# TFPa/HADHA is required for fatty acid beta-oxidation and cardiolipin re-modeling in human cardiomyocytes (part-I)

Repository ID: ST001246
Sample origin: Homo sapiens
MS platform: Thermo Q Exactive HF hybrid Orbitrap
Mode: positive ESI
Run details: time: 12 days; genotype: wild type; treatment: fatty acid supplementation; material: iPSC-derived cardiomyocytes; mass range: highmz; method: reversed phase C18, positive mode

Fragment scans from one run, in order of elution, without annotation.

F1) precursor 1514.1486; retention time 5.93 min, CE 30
Peak m/z, rel. int.
86.0964, 662
124.9997, 358
184.0732, 9999
762.5997, 2491

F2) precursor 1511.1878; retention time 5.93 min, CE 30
Peak m/z, rel. int.
86.0964, 606
184.0733, 9999
759.6378, 980

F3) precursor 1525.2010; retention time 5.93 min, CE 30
Peak m/z, rel. int.
86.0964, 1161
124.9999, 603
184.0733, 9999
185.0766, 665
762.6003, 1120
763.6039, 970
1525.1945, 777

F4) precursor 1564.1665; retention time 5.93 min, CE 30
Peak m/z, rel. int.
86.0964, 864
124.9996, 373
184.0733, 9999
304.2043, 364
812.6166, 1794

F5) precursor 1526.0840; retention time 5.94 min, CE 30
Peak m/z, rel. int.
86.0964, 948
120.9660, 560
124.9998, 555
164.0076, 547
184.0733, 9999
185.0768, 1291
633.5245, 520
731.4985, 954
762.5979, 700
763.6031, 1141
764.6055, 612
774.5396, 2900

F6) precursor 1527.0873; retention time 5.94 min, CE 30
Peak m/z, rel. int.
86.0964, 1278
120.9660, 1728
124.9999, 524
164.0084, 1299
184.0733, 9999
185.0771, 1789
186.0780, 301
304.2017, 595
633.5213, 649
634.5195, 313
731.4995, 1610
732.5045, 1260
762.5891, 527
763.5977, 1391
764.6047, 1094
765.6030, 680
774.5392, 4902
775.5423, 3864

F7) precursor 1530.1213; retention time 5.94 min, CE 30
Peak m/z, rel. int.
79.0544, 1418
81.0699, 2228
91.0542, 1954
93.0699, 1919
95.0857, 2087
105.0697, 1235
107.0855, 1463
119.0861, 1374
133.1010, 1129
184.0730, 3203
294.3157, 1817
307.2988, 1396
361.2733, 9945
387.2890, 9999
392.2919, 7704
418.3098, 1367
611.5408, 1256
637.5527, 1905

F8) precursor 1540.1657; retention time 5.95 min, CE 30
Peak m/z, rel. int.
86.0965, 765
124.9999, 345
184.0733, 9999
185.0768, 600
762.6046, 488
763.6036, 533
788.6157, 669
789.6187, 673

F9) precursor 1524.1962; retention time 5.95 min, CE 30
Peak m/z, rel. int.
86.0964, 1058
124.9998, 516
184.0733, 9999
762.6002, 1819
1524.1924, 731

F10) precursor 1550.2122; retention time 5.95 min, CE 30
Peak m/z, rel. int.
86.0964, 1334
124.9999, 620
184.0733, 9999
185.0766, 660
762.5989, 491
763.6025, 446
788.6157, 561
789.6180, 608

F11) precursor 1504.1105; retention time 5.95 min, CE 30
Peak m/z, rel. int.
79.0544, 934
81.0698, 1103
91.0543, 1027
93.0698, 1022
95.0856, 997
105.0700, 557
107.0853, 707
119.0855, 958
121.1011, 627
133.1010, 560
203.1793, 716
269.2271, 524
294.3146, 1248
307.2985, 866
361.2735, 9999
392.2921, 5302
611.5385, 1737
752.5566, 1112

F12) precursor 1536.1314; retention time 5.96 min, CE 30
Peak m/z, rel. int.
71.0856, 410
86.0965, 2016
87.1721, 302
146.9816, 5649
184.0733, 2446
579.5342, 1438
601.5154, 2802
725.5094, 2403
784.5817, 9999

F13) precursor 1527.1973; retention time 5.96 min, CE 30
Peak m/z, rel. int.
86.0963, 901
120.9661, 723
124.9998, 632
164.0076, 760
184.0733, 9999
185.0767, 1648
186.0780, 597
304.2256, 350
633.5211, 369
731.4951, 720
732.5001, 408
763.5984, 597
764.6048, 504
774.5420, 1411
775.5422, 1340
1527.2000, 887

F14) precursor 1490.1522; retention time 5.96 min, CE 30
Peak m/z, rel. int.
86.0965, 681
125.0001, 327
184.0733, 9999
762.6005, 2379

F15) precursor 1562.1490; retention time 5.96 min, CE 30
Peak m/z, rel. int.
83.0855, 413
86.0965, 4143
97.1013, 463
124.3812, 388
146.9817, 9999
184.0731, 5463
257.7512, 393
304.1929, 953
304.2329, 792
579.5306, 727
601.5148, 1891
605.5471, 1940
627.5335, 3794
725.5076, 1704
751.5192, 2040
784.5826, 4113
810.5991, 9579
1408.0431, 402

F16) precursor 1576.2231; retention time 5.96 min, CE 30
Peak m/z, rel. int.
86.0964, 1203
124.9999, 564
184.0732, 9999
788.6165, 1288
1576.2300, 609

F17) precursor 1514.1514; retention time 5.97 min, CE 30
Peak m/z, rel. int.
86.0964, 910
124.9996, 429
184.0733, 9999
762.6001, 2334

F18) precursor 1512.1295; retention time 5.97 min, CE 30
Peak m/z, rel. int.
86.0964, 2031
146.9817, 6694
184.0733, 4599
304.2079, 1523
579.5382, 1878
601.5137, 3603
725.5097, 2285
751.5260, 302
784.4291, 348
784.5820, 9999
810.5892, 1398
1412.9395, 352

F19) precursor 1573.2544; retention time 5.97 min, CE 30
Peak m/z, rel. int.
86.0965, 1670
124.9995, 551
146.9818, 1379
184.0733, 9999
762.5978, 641
784.5806, 478
785.5851, 380
810.6008, 547
811.6456, 474
1573.2478, 525

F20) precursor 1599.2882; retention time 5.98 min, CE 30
Peak m/z, rel. int.
86.0964, 1385
124.9998, 554
146.9817, 878
184.0733, 9999
788.6191, 580
810.5956, 402
811.6102, 469

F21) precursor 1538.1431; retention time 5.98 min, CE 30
Peak m/z, rel. int.
83.0859, 397
86.0966, 2798
95.0853, 426
146.9817, 7260
184.0734, 4155
304.1927, 764
304.2323, 744
601.5095, 460
605.5494, 533
627.5322, 2846
712.3906, 688
712.5191, 469
726.5107, 638
751.5267, 3064
784.5837, 2451
785.5873, 2452
786.5857, 629
810.5960, 9999

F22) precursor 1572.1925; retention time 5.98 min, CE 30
Peak m/z, rel. int.
71.0730, 397
81.0702, 346
86.0964, 4409
146.9817, 9999
184.0735, 4433
185.0771, 373
198.0881, 521
304.1857, 368
304.2215, 872
579.5339, 1175
601.5187, 2202
605.5502, 1014
627.5312, 2868
725.5033, 1870
751.5222, 1866
784.5820, 7236
810.5974, 7343
1572.2017, 2438

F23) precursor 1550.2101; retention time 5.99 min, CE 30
Peak m/z, rel. int.
86.0964, 948
124.9997, 500
184.0732, 9999
762.6002, 1122
788.6158, 1095
1550.2079, 959

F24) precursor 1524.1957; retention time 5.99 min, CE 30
Peak m/z, rel. int.
86.0963, 1122
124.9997, 546
184.0733, 9999
762.6006, 2030
1524.1918, 782

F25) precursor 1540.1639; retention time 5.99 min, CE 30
Peak m/z, rel. int.
86.0964, 1138
124.9995, 373
146.9816, 538
184.0733, 9999
788.6163, 1933
811.5969, 406

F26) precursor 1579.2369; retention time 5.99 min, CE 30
Peak m/z, rel. int.
86.0964, 1203
124.9998, 582
184.0733, 9999
185.0769, 1610
186.0777, 545
788.6161, 343
789.6205, 777
790.6213, 693
791.6255, 304
1579.2310, 723

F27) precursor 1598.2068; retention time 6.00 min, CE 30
Peak m/z, rel. int.
71.0729, 378
81.0699, 415
83.0853, 307
86.0964, 2678
95.0854, 352
97.1011, 313
146.9817, 6142
184.0733, 1172
198.0894, 458
304.1971, 304
605.5512, 1489
627.5314, 3447
751.5239, 2512
802.6329, 339
810.5978, 9999
1598.2122, 1738

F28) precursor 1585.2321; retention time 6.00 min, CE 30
Peak m/z, rel. int.
86.0964, 1361
124.9997, 624
146.9816, 561
184.0733, 9999
185.0767, 666
788.6196, 560
789.6187, 584
796.6228, 398
810.5936, 334
1585.2269, 429

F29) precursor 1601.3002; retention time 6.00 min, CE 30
Peak m/z, rel. int.
86.0964, 1765
124.9998, 643
146.9815, 851
184.0733, 9999
185.0768, 1180
789.6207, 386
810.5963, 319
811.5989, 558
812.6017, 446

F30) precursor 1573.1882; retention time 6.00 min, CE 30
Peak m/z, rel. int.
86.0964, 1504
125.0000, 557
146.9817, 1432
184.0733, 9999
784.5837, 499
785.6030, 324
788.6180, 489
810.5958, 549
811.5952, 458

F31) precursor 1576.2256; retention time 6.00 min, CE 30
Peak m/z, rel. int.
86.0964, 1000
124.9998, 549
184.0732, 9999
788.6160, 2179
1576.2241, 785

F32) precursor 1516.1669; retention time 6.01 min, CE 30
Peak m/z, rel. int.
86.0964, 798
124.9995, 377
184.0733, 9999
788.6162, 2390

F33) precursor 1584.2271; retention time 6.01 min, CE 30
Peak m/z, rel. int.
86.0964, 1230
124.9997, 623
146.9818, 301
184.0733, 9999
788.6160, 1317
796.6238, 831
810.5981, 360
1584.2262, 584

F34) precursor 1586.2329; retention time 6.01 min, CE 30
Peak m/z, rel. int.
86.0964, 1782
125.0000, 621
146.9818, 813
184.0734, 9999
185.0767, 1034
788.6097, 446
789.6165, 701
790.6177, 317
797.6200, 434
810.5951, 668
1586.2141, 849

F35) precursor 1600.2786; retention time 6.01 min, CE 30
Peak m/z, rel. int.
86.0964, 1846
124.9998, 573
146.9817, 1799
184.0733, 9999
185.0765, 592
627.5323, 516
628.5339, 527
752.5259, 303
788.6149, 366
789.6187, 428
810.5990, 709
811.5956, 1022
812.6000, 649

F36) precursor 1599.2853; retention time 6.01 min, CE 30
Peak m/z, rel. int.
71.0730, 328
86.0964, 2678
124.9998, 667
146.9817, 3530
184.0733, 9999
198.0892, 480
605.5510, 569
606.5530, 390
627.5320, 1272
628.5350, 923
751.5244, 857
752.5275, 684
788.6149, 711
810.5983, 2849
811.5964, 2431

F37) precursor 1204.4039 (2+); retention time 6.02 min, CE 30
Peak m/z, rel. int.
71.0731, 435
86.0964, 2722
90.0623, 338
95.0855, 406
146.9817, 7138
184.0732, 398
198.0884, 326
304.2028, 386
605.5496, 1913
606.5530, 460
627.5319, 4336
628.5345, 1130
751.5248, 3213
752.5260, 975
810.5980, 9999
811.6014, 3501
1598.2091, 989
1599.2135, 879

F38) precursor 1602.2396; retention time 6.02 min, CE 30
Peak m/z, rel. int.
86.0965, 1176
124.9999, 619
146.9815, 385
184.0733, 9999
185.0768, 360
788.6143, 835
814.6310, 764
1602.2499, 674

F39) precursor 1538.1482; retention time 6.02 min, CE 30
Peak m/z, rel. int.
81.0695, 336
86.0964, 1782
146.9816, 7104
184.0737, 1892
304.1956, 1318
387.0785, 301
605.5461, 1763
627.5305, 4089
653.9064, 382
751.5308, 2917
810.4405, 455
810.5991, 9999
840.2479, 341

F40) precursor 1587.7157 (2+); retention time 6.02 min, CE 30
Peak m/z, rel. int.
86.0964, 2663
124.9999, 574
146.9816, 860
184.0733, 9999
185.0768, 1025
198.0887, 1251
304.2062, 612
504.3452, 1655
506.3614, 562
605.5490, 511
627.5283, 552
751.5182, 394
788.6106, 743
789.6270, 638
790.6186, 433
810.5927, 1388
811.5946, 478
1587.6965, 1603

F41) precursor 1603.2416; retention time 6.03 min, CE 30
Peak m/z, rel. int.
86.0964, 1344
124.9997, 539
146.9814, 359
184.0733, 9999
185.0767, 708
788.6177, 550
789.6177, 581
814.6333, 534
815.6337, 604
1603.2384, 731

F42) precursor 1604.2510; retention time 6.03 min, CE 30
Peak m/z, rel. int.
86.0965, 1616
104.1068, 363
125.0002, 627
146.9819, 382
184.0733, 9999
185.0771, 1209
304.2095, 436
504.3441, 379
788.6089, 469
789.6197, 657
790.6163, 381
815.6305, 434
816.6270, 364
1604.2302, 1141

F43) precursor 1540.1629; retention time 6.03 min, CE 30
Peak m/z, rel. int.
86.0965, 900
146.9816, 573
184.0733, 9999
788.6145, 2463
810.5976, 300
811.5991, 527
812.6033, 384

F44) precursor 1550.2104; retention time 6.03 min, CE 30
Peak m/z, rel. int.
86.0964, 1029
124.9997, 658
184.0733, 9999
762.5991, 852
788.6162, 956
1550.2065, 811

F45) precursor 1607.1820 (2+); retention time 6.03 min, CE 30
Peak m/z, rel. int.
86.0965, 1991
146.9818, 4355
184.0733, 9999
304.1952, 637
605.5480, 756
606.5540, 350
627.5314, 2015
628.5319, 1590
751.5240, 1700
752.5283, 1321
788.6196, 1400
789.6140, 1155
810.5972, 6469
811.6016, 5434
1607.1957, 312

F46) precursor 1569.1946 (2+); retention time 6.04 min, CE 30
Peak m/z, rel. int.
86.0963, 1032
125.0000, 304
146.9814, 1143
184.0733, 9999
185.0763, 759
304.2125, 980
627.5333, 348
751.5162, 365
788.6127, 1136
789.6144, 1199
810.5992, 1698
811.5891, 855

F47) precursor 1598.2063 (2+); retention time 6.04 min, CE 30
Peak m/z, rel. int.
71.0730, 334
86.0965, 2477
146.9817, 5195
184.0735, 642
198.0887, 429
605.5502, 1709
627.5322, 4465
751.5248, 3073
802.6299, 349
810.5975, 9999
1598.2054, 4587

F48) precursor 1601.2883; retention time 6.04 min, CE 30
Peak m/z, rel. int.
86.0964, 2158
124.9995, 675
146.9817, 1913
184.0733, 9999
185.0765, 1092
304.2034, 428
627.5311, 379
628.5364, 495
629.5358, 307
752.5244, 342
789.6105, 435
810.5966, 796
811.6000, 1034
812.5994, 1012
813.6105, 329

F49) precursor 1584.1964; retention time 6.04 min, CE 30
Peak m/z, rel. int.
86.0964, 829
124.9998, 466
184.0733, 9999
185.0767, 572
788.6161, 1144
789.6187, 1066

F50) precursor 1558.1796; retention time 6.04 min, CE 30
Peak m/z, rel. int.
86.0964, 794
125.0002, 398
184.0733, 9999
788.6182, 1960

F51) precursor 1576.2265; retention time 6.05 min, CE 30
Peak m/z, rel. int.
86.0964, 1106
124.9998, 543
184.0732, 9999
788.6158, 2261
1576.2235, 856

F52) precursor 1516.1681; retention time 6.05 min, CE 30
Peak m/z, rel. int.
86.0965, 703
124.9999, 380
184.0733, 9999
788.6165, 2276

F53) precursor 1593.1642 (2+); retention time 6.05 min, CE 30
Peak m/z, rel. int.
71.0856, 388
81.0699, 929
85.1013, 315
86.0964, 1250
91.0542, 440
95.0855, 856
119.0855, 365
146.9817, 1388
184.0735, 6176
304.2210, 1291
627.5293, 396
655.5652, 9999
656.5679, 8193
751.5182, 508
796.5836, 974
797.5858, 1098
810.5945, 1188
811.6011, 410

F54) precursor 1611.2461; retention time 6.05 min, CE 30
Peak m/z, rel. int.
86.0966, 1118
124.9995, 453
146.9813, 461
184.0734, 9999
185.0761, 614
304.1991, 305
788.6181, 526
789.6222, 553
810.5913, 373
814.6262, 318
815.6257, 366
822.6312, 504
823.6398, 579
1611.2476, 568

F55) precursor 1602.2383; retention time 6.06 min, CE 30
Peak m/z, rel. int.
86.0965, 1438
124.9999, 677
146.9816, 320
184.0734, 9999
788.6163, 806
810.5948, 318
814.6345, 806
1602.2385, 626

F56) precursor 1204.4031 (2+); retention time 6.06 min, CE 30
Peak m/z, rel. int.
86.0964, 2448
146.9817, 6786
184.0730, 373
198.0882, 560
304.1963, 757
605.5524, 1395
627.5325, 4111
628.5352, 1171
751.5254, 3728
752.5242, 1229
810.5985, 9999
811.6024, 3598
1598.1853, 974
1599.1794, 945

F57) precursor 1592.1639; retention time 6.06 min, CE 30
Peak m/z, rel. int.
72.8376, 323
81.0699, 402
86.0964, 610
91.0542, 408
95.0854, 576
146.9818, 482
184.0733, 2234
304.2098, 639
655.5656, 9999
810.5903, 407
811.5947, 391

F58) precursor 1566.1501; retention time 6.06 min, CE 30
Peak m/z, rel. int.
81.0699, 762
85.1012, 323
93.0700, 491
95.0855, 724
184.0732, 2052
304.2030, 600
341.3049, 1160
629.5493, 6323
655.5659, 9999
788.6175, 538
796.5871, 779

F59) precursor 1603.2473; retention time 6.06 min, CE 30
Peak m/z, rel. int.
86.0964, 1296
124.9998, 583
146.9817, 381
184.0733, 9999
185.0769, 519
788.6165, 565
789.6185, 612
814.6349, 422
815.6375, 548
1603.2358, 758

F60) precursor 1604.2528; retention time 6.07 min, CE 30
Peak m/z, rel. int.
86.0964, 1249
124.9999, 577
146.9815, 401
184.0733, 9999
185.0768, 1020
788.6144, 431
789.6179, 700
790.6233, 305
810.5948, 317
814.6296, 357
815.6376, 766
816.6323, 382
1604.2467, 1117
